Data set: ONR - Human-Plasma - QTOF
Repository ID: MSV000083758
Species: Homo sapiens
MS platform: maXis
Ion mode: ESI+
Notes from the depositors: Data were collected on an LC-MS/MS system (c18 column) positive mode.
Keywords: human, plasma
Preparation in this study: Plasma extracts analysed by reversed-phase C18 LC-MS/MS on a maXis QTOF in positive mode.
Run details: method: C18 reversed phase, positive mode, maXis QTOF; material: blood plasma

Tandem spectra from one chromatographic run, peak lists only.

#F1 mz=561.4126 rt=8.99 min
123.040 1
140.063 1
281.169 1
281.295 1
282.280 5
283.189 3
299.306 2
301.211 7
302.213 10
303.212 1
309.327 1
310.312 6
327.331 1
337.232 3
339.250 4
340.255 1
543.401 2
558.388 2
559.329 1
559.402 13
559.516 2
561.413 100

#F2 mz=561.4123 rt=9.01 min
281.171 7
282.279 20
283.187 10
301.215 4
302.216 4
310.310 26
327.338 5
339.251 16
525.299 3
559.130 85
559.282 3
559.412 33
559.522 4
561.411 100

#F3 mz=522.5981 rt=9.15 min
111.043 5
123.117 7
131.083 5
247.202 5
519.400 7
522.600 100

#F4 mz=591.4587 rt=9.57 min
123.041 4
137.131 2
181.080 3
197.078 3
275.197 3
293.135 3
312.220 3
339.249 16
340.259 5
559.472 3
587.551 4
588.423 3
588.552 100
589.434 8
589.556 26
591.463 18

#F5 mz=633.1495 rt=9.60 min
73.047 2
123.042 1
179.103 1
223.063 3
224.060 1
225.058 2
251.126 1
266.997 2
283.262 2
301.058 2
329.157 1
355.070 4
356.070 5
357.070 6
359.021 1
359.066 1
360.028 1
361.024 1
373.102 1
631.317 1
631.491 2
633.150 100

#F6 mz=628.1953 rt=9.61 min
73.044 11
184.883 12
223.063 66
224.067 17
225.040 31
266.998 23
281.049 40
282.050 12
285.009 44
286.012 19
287.006 15
299.061 66
300.065 13
331.101 20
341.020 19
355.069 100
356.070 51
357.071 22
359.027 16
360.026 17
371.101 32
372.107 9

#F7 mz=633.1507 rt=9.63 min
73.048 6
140.067 4
181.084 5
311.152 4
332.102 5
345.199 4
357.065 7
358.065 4
631.457 5
633.150 100

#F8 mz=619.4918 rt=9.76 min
245.936 4
289.945 6
291.938 5
331.954 14
333.953 5
337.237 5
339.249 12
351.958 7
353.954 5
393.973 19
395.966 8
413.975 15
415.975 11
455.987 20
457.983 7
475.995 26
477.988 43
540.006 100
541.006 8
558.019 31
617.474 15
619.488 14

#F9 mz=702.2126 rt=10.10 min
91.056 8
223.064 43
224.066 16
281.053 16
282.052 9
285.010 28
286.004 8
297.078 9
299.061 34
300.058 8
341.014 12
343.015 7
355.069 100
356.066 33
357.068 23
359.027 35
360.036 11
361.026 7
371.102 24
429.087 19
430.091 14
445.118 10

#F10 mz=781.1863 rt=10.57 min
223.065 4
223.092 2
225.055 3
281.050 2
285.006 2
297.097 1
299.063 3
300.060 2
301.064 3
341.015 1
342.022 2
342.771 2
355.072 6
356.075 5
357.065 5
359.023 2
359.062 2
360.024 1
361.029 2
373.095 2
431.085 2
781.186 100

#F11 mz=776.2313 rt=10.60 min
73.045 9
223.062 20
225.046 10
281.050 14
284.814 10
285.007 17
286.011 8
297.083 17
299.063 33
301.070 10
341.016 19
355.069 100
356.068 37
357.068 17
358.073 9
359.025 29
360.026 18
371.100 24
373.097 10
429.087 17
430.091 18
445.119 12

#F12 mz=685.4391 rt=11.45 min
80.948 10
123.040 7
153.051 6
179.062 7
181.081 9
197.075 7
209.080 7
237.107 15
255.122 6
293.095 6
293.131 11
311.148 6
324.151 6
341.158 9
455.134 7
683.341 8
683.449 10
685.436 100

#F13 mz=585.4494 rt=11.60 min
80.948 8
107.964 5
123.039 5
137.054 8
181.083 8
197.074 8
211.092 5
223.093 7
237.109 6
251.129 6
253.102 5
265.103 6
353.199 5
529.387 6
582.279 7
582.352 6
583.332 8
585.449 100

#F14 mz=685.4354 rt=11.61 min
80.945 7
123.040 16
181.083 11
193.089 6
197.077 6
209.077 8
223.098 6
237.105 10
255.117 7
293.101 7
295.145 6
325.163 10
353.199 6
369.186 6
683.438 8
683.556 14
685.436 100

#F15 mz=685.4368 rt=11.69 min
123.041 7
165.049 5
193.081 6
211.091 5
221.115 6
223.091 6
253.144 6
281.139 7
295.153 7
309.133 8
339.134 5
383.159 5
683.431 12
683.562 6
685.432 100

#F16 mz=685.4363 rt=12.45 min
123.040 6
132.989 2
158.962 3
178.100 2
193.078 2
197.077 2
198.956 2
205.048 4
209.078 3
226.953 5
231.059 3
237.109 2
239.122 2
253.104 4
329.162 4
377.153 2
485.241 3
683.444 5
685.436 100

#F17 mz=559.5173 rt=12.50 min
90.976 5
123.040 4
137.054 2
139.034 2
158.961 4
173.078 3
195.099 4
197.077 6
211.096 2
213.013 2
216.929 2
226.950 2
246.117 2
255.117 3
267.271 2
295.146 3
424.232 2
502.411 2
557.361 4
557.427 4
557.493 3
559.518 100

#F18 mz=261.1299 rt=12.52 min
161.095 4
259.110 5
261.131 100

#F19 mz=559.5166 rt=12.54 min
123.039 4
132.985 4
137.056 3
158.961 3
195.103 3
209.079 6
213.009 2
216.926 3
217.105 2
235.127 3
237.107 3
281.138 3
283.120 2
291.156 3
557.400 3
559.517 100

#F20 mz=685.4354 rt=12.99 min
90.976 5
123.041 8
124.046 4
137.056 8
181.081 10
211.090 4
216.921 6
226.950 10
243.939 3
255.084 4
321.129 4
682.390 4
683.429 11
685.434 100

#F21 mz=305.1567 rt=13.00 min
80.949 6
167.994 9
212.237 7
303.138 15
305.155 100

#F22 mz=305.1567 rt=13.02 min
91.054 6
167.991 8
212.240 4
303.142 16
305.156 100

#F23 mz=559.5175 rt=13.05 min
80.948 4
90.974 8
107.964 6
123.041 13
147.004 6
158.963 5
179.100 5
181.085 9
183.060 6
197.076 8
209.080 8
216.921 6
217.081 5
226.951 6
255.119 9
557.296 5
557.343 6
559.519 100

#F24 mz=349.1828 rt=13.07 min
163.071 5
181.082 5
235.099 4
347.170 19
349.183 100

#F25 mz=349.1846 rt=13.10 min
80.949 6
235.093 8
347.166 20
347.226 4
349.183 100
